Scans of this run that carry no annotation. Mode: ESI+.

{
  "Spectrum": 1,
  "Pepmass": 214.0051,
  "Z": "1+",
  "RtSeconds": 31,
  "mz": [134.999,144.983,162.994,172.978,190.989,214.005],
  "intensity": [3,3,10,27,100,6]
}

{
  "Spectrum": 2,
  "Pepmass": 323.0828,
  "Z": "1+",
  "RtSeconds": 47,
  "mz": [80.949,82.946,124.022,129.004,132.012,133.035,144.012,146.027,155.019,161.030,162.022,169.020,170.027,170.970,173.030,175.045,187.045,188.038,217.056,231.035,277.078,323.082],
  "intensity": [48,5,8,6,17,22,12,6,36,78,100,9,5,22,8,26,49,5,14,53,9,46]
}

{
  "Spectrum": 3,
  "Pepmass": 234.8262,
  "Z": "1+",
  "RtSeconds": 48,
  "mz": [80.949,82.946,123.064,128.993,138.053,140.043,141.074,153.074,156.066,157.069,165.074,168.066,169.069,181.070,183.084,186.076,187.080,189.095,201.095,211.953,217.091,218.097],
  "intensity": [26,6,4,6,6,4,9,7,3,7,6,5,30,5,7,15,100,3,72,6,4,3]
}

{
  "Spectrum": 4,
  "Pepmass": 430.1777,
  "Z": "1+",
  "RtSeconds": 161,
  "mz": [148.007,149.015,164.001,165.009,185.098,191.997,192.057,201.089,202.097,207.080,251.070,327.114,343.109,386.248,430.179],
  "intensity": [12,7,25,23,4,12,17,4,3,16,4,41,100,3,10]
}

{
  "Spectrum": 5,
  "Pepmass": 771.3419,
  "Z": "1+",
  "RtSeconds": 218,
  "mz": [128.038,184.073,185.043,201.037,296.315,319.099,347.095,363.089,437.125,463.139,493.152,507.164,521.184,567.891,590.216,609.290,742.966,771.340],
  "intensity": [3,6,6,5,3,5,18,14,3,4,9,4,7,4,4,5,4,100]
}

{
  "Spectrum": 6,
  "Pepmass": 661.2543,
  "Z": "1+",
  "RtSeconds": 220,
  "mz": [86.098,104.107,109.002,184.073,185.042,201.037,252.318,308.950,331.102,401.141,415.159,539.210,541.225,623.269,625.283,648.590,661.254],
  "intensity": [4,7,5,13,5,6,4,6,6,15,7,15,11,18,49,5,100]
}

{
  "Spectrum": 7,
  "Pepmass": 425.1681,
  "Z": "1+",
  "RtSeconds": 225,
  "mz": [207.064,220.935,233.114,303.121,308.951,333.164,371.183,389.194,425.170],
  "intensity": [5,3,13,8,2,2,8,100,41]
}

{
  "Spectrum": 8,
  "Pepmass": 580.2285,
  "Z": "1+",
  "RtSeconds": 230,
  "mz": [86.097,107.050,146.982,184.074,397.162,521.155,580.228],
  "intensity": [21,2,15,3,100,31,10]
}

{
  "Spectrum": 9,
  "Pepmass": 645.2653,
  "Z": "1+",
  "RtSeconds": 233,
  "mz": [91.952,104.108,157.048,184.035,184.074,185.042,201.037,275.075,281.940,301.087,331.101,345.116,359.133,385.147,399.165,427.159,428.166,477.211,523.214,591.276,609.288,645.265],
  "intensity": [2,3,7,5,4,19,10,5,2,3,8,3,7,3,7,10,4,3,8,6,91,100]
}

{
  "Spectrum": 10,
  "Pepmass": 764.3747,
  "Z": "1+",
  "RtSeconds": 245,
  "mz": [86.097,146.982,184.074,231.100,581.309,705.301,764.375],
  "intensity": [28,8,4,4,100,30,24]
}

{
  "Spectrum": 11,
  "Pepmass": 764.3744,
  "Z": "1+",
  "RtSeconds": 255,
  "mz": [85.086,86.097,105.070,107.050,146.983,184.074,213.864,231.101,247.012,285.353,581.309,705.299,764.371],
  "intensity": [3,27,3,4,9,10,3,5,3,3,100,33,19]
}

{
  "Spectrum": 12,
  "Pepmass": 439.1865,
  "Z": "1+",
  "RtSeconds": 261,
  "mz": [317.137,385.199,401.195,403.209,439.185],
  "intensity": [3,11,7,100,13]
}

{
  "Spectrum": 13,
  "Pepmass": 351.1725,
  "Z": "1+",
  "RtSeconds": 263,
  "mz": [79.055,91.055,95.086,109.065,117.070,119.086,129.070,131.086,133.042,141.070,143.086,145.101,155.086,157.101,169.101,181.101,183.117,195.117,245.154,297.185,315.195,351.173],
  "intensity": [64,90,60,72,90,63,81,81,80,58,58,100,56,75,75,56,93,58,82,64,95,89]
}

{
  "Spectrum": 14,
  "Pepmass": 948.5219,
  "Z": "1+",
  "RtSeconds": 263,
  "mz": [86.097,91.953,131.899,146.982,184.074,189.178,206.129,231.100,357.202,415.247,625.210,764.637,765.457,889.461,948.525],
  "intensity": [72,5,4,13,23,4,11,5,7,22,5,4,100,21,24]
}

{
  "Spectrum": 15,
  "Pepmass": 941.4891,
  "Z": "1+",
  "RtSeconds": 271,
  "mz": [86.097,184.074,185.077,205.024,509.398,565.225,604.274,902.330,941.484],
  "intensity": [16,100,15,7,7,12,7,7,31]
}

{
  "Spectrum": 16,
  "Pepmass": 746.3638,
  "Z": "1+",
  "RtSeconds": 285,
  "mz": [86.097,146.982,184.074,231.099,397.163,545.286,563.298,687.291,746.363],
  "intensity": [24,9,5,3,14,2,100,29,13]
}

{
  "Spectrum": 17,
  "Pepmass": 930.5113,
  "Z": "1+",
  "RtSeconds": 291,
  "mz": [86.097,125.000,146.982,184.074,206.129,248.953,279.812,375.075,397.236,399.179,415.247,435.207,581.312,747.445,871.432,930.511],
  "intensity": [81,8,13,32,7,7,6,7,9,15,11,7,12,100,30,33]
}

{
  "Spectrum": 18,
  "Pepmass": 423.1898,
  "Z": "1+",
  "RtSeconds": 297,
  "mz": [184.072,204.111,205.084,205.121,206.092,299.161,301.141,369.202,385.234,387.213,423.190],
  "intensity": [2,7,16,2,2,6,39,6,15,100,51]
}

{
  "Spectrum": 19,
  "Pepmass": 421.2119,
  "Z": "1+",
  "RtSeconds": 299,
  "mz": [80.949,90.977,204.113,216.923,266.701,299.162,299.195,322.047,367.224,385.235,421.212],
  "intensity": [4,4,10,3,2,43,3,2,7,100,43]
}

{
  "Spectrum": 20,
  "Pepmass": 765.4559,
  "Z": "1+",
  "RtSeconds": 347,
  "mz": [184.074,186.995,339.195,357.206,413.232,431.242,595.300,765.456],
  "intensity": [5,4,10,12,8,13,4,100]
}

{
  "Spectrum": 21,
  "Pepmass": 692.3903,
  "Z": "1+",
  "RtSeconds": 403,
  "mz": [79.054,80.949,86.097,90.977,95.086,105.070,107.050,146.982,184.074,216.924,226.953,313.273,352.898,353.077,509.324,633.316,692.389],
  "intensity": [2,2,41,3,4,3,2,80,6,2,5,2,3,4,100,32,24]
}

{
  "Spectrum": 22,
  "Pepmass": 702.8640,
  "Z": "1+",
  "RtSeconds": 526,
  "mz": [90.977,127.036,158.964,222.746,226.952,294.938,309.137,362.927,430.914],
  "intensity": [39,2,57,2,100,4,3,18,3]
}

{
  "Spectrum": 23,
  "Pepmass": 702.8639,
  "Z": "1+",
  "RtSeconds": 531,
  "mz": [90.977,158.964,226.952,294.940,362.926,418.778,430.914],
  "intensity": [39,53,100,5,19,2,3]
}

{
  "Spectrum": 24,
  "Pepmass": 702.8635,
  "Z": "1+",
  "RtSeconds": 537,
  "mz": [90.977,158.964,226.951,294.940,362.926,430.913],
  "intensity": [30,50,100,4,18,5]
}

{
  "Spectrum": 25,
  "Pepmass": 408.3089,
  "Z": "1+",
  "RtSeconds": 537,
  "mz": [77.028,81.019,94.027,108.042,122.058,136.074,150.089,151.097,162.134,164.105,178.120,192.136,206.152,215.787,221.175,236.164,248.163,250.178,266.172,309.116,406.295],
  "intensity": [3,82,41,7,6,11,16,4,3,14,20,19,19,4,29,10,8,100,30,4,5]
}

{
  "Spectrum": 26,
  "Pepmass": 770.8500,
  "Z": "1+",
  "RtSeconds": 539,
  "mz": [90.977,158.964,226.952,294.940,309.110,312.078,362.927,367.247,430.915,459.373,613.064],
  "intensity": [39,54,100,4,4,3,18,3,9,3,3]
}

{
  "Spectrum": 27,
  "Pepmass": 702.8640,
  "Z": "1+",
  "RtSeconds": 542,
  "mz": [90.977,158.964,226.952,294.940,362.926,430.915],
  "intensity": [41,51,100,5,16,5]
}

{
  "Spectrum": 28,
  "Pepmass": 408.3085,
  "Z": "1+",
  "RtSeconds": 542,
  "mz": [81.019,94.027,95.035,102.098,108.043,122.058,136.074,150.089,164.105,178.120,192.136,206.152,221.175,236.161,248.163,250.178,266.173,309.104,406.294],
  "intensity": [85,45,6,5,6,8,10,17,26,15,15,21,20,7,12,100,25,6,6]
}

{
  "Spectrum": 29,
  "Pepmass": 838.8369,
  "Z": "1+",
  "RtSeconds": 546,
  "mz": [90.977,98.957,158.964,184.075,226.952,362.926,390.224,430.912],
  "intensity": [27,2,42,8,100,24,3,18]
}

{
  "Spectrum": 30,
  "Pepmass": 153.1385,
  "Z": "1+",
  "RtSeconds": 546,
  "mz": [79.997,88.005,89.003,98.008,100.014,101.011,111.092,112.018,112.087,117.960,118.968,135.971,140.976,153.139],
  "intensity": [2,1,10,4,1,2,1,2,1,5,1,2,1,100]
}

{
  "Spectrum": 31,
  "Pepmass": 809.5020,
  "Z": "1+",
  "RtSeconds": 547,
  "mz": [81.071,259.079,268.061,293.911,335.184,379.763,430.822,497.308,553.262,636.880,809.503],
  "intensity": [4,9,4,4,14,4,4,9,17,5,100]
}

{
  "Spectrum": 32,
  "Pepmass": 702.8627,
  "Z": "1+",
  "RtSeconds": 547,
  "mz": [90.977,158.964,226.952,294.940,362.927,430.915],
  "intensity": [40,52,100,6,16,5]
}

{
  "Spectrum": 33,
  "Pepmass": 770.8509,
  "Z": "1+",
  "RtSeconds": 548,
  "mz": [90.977,158.964,226.952,319.174,362.926,391.123,404.944,430.915],
  "intensity": [34,50,100,2,15,2,2,11]
}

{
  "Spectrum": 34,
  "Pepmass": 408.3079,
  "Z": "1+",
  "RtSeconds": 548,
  "mz": [78.990,81.019,94.027,95.035,108.043,119.899,122.059,136.074,137.082,150.089,164.105,178.120,192.137,206.115,206.151,209.003,220.167,221.175,236.163,248.165,250.178,266.172],
  "intensity": [3,100,41,6,13,3,9,11,6,23,18,21,13,5,22,4,5,28,9,4,94,18]
}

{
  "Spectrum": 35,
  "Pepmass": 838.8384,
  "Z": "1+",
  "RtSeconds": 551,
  "mz": [86.098,90.977,158.964,184.074,226.952,294.938,318.041,362.926,430.914,519.344],
  "intensity": [2,29,50,5,100,2,2,26,23,2]
}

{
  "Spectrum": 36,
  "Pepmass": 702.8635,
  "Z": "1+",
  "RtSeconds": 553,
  "mz": [90.977,158.964,226.951,294.939,309.113,362.926,430.915],
  "intensity": [45,48,100,6,2,18,5]
}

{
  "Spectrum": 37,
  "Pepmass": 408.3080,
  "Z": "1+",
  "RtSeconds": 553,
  "mz": [81.019,94.027,95.035,108.043,108.851,122.058,136.073,150.089,164.105,178.120,192.137,206.151,221.175,236.163,248.162,250.178,266.173,309.095],
  "intensity": [100,44,4,9,4,11,19,15,14,22,17,20,30,7,10,94,13,4]
}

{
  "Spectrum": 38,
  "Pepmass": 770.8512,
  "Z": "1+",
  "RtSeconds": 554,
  "mz": [90.977,123.973,158.964,209.958,226.952,294.940,325.142,362.926,430.915],
  "intensity": [34,2,47,2,100,5,2,20,6]
}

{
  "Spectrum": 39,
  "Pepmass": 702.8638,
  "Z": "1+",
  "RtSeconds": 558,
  "mz": [90.977,158.964,226.952,294.940,362.927,430.914],
  "intensity": [38,51,100,4,18,4]
}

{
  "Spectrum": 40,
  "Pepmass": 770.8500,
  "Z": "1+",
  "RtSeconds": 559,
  "mz": [90.977,158.964,226.952,294.939,362.927,430.913],
  "intensity": [35,45,100,3,23,9]
}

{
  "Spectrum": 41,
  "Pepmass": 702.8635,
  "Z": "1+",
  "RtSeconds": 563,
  "mz": [90.977,158.964,226.952,294.938,362.926,430.916],
  "intensity": [40,48,100,4,20,4]
}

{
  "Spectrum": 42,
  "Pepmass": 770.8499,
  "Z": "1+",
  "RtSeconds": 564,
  "mz": [90.977,158.964,226.952,294.940,362.926,430.915],
  "intensity": [31,44,100,5,18,9]
}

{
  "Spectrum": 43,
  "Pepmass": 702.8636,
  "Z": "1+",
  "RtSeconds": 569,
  "mz": [90.977,158.964,226.952,294.939,362.926,430.912],
  "intensity": [37,48,100,4,17,4]
}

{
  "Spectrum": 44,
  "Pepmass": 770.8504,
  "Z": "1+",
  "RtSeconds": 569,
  "mz": [90.977,158.964,226.952,362.926,430.915],
  "intensity": [35,44,100,21,12]
}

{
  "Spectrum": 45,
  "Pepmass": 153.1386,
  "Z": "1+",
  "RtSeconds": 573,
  "mz": [79.997,89.003,98.008,101.012,112.018,117.960,135.970,140.976,153.139],
  "intensity": [1,10,3,1,3,3,2,1,100]
}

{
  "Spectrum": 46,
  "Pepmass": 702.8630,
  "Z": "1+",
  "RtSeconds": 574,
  "mz": [90.977,158.964,226.952,294.940,362.926,430.915],
  "intensity": [38,52,100,4,17,5]
}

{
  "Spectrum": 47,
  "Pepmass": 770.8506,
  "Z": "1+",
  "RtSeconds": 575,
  "mz": [90.977,158.964,226.952,294.939,362.927,430.914],
  "intensity": [35,50,100,3,18,9]
}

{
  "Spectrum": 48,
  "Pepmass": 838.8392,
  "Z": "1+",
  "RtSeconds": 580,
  "mz": [90.977,158.964,226.952,294.939,362.927,430.914],
  "intensity": [31,43,100,5,19,15]
}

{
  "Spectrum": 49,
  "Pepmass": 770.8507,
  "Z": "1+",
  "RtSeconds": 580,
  "mz": [90.977,158.964,226.952,294.939,362.927,430.914],
  "intensity": [36,48,100,4,19,10]
}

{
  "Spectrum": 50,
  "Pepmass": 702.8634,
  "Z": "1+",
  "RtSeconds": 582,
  "mz": [90.977,158.964,226.952,294.939,362.927,430.915],
  "intensity": [38,51,100,5,19,4]
}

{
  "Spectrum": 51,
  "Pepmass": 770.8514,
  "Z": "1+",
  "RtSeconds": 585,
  "mz": [90.977,158.964,226.952,294.938,362.927,430.915],
  "intensity": [34,49,100,3,17,10]
}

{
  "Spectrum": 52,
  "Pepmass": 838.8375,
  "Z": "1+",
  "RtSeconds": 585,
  "mz": [90.977,158.964,226.952,294.939,362.927,430.914],
  "intensity": [28,41,100,3,22,15]
}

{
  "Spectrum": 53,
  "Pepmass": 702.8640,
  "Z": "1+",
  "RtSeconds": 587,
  "mz": [90.977,158.964,226.952,294.939,362.926,430.914],
  "intensity": [40,51,100,4,17,6]
}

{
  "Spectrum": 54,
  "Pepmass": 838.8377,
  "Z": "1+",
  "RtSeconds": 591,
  "mz": [90.977,158.964,226.952,294.939,362.926,430.914],
  "intensity": [26,42,100,4,20,15]
}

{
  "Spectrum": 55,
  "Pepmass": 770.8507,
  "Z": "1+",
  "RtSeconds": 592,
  "mz": [90.977,158.964,226.952,294.939,362.926,430.914],
  "intensity": [35,47,100,4,20,10]
}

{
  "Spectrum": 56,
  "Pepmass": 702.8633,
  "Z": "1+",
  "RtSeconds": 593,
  "mz": [90.977,158.964,226.952,294.940,362.926,430.913],
  "intensity": [41,50,100,4,19,4]
}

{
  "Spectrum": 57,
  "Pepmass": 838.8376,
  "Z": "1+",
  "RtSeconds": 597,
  "mz": [90.977,158.964,226.952,294.940,362.926,430.914],
  "intensity": [28,43,100,4,22,14]
}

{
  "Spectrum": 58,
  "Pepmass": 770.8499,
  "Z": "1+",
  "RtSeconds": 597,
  "mz": [90.977,158.964,226.952,294.940,362.926,430.914],
  "intensity": [36,47,100,4,19,10]
}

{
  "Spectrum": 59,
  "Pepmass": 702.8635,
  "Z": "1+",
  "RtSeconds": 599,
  "mz": [90.977,158.964,226.952,294.938,362.927,430.913],
  "intensity": [36,46,100,4,19,3]
}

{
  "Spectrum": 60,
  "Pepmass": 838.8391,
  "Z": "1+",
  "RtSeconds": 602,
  "mz": [90.977,158.964,226.952,294.938,362.926,430.913],
  "intensity": [32,45,100,4,22,17]
}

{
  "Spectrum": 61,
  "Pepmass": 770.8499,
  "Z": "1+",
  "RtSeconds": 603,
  "mz": [90.977,158.964,226.952,294.939,362.927,430.915],
  "intensity": [36,49,100,4,18,10]
}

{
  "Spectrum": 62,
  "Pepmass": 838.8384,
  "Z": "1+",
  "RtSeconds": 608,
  "mz": [90.977,158.964,226.952,294.939,362.926,430.913],
  "intensity": [26,47,100,4,24,16]
}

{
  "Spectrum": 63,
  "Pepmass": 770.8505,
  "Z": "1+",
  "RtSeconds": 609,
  "mz": [90.977,158.964,226.952,294.940,362.927,430.915],
  "intensity": [35,45,100,3,20,10]
}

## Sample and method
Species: Stachytarpheta cayennensis
Instrument: Q Exactive
Preparation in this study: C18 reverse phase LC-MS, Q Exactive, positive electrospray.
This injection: latitude and longitude as deposited: 21.64 N, 158.07 W; method: C18 reverse phase, positive mode, Q Exactive; extract: methanol-water (4:1); material: plant
Dataset: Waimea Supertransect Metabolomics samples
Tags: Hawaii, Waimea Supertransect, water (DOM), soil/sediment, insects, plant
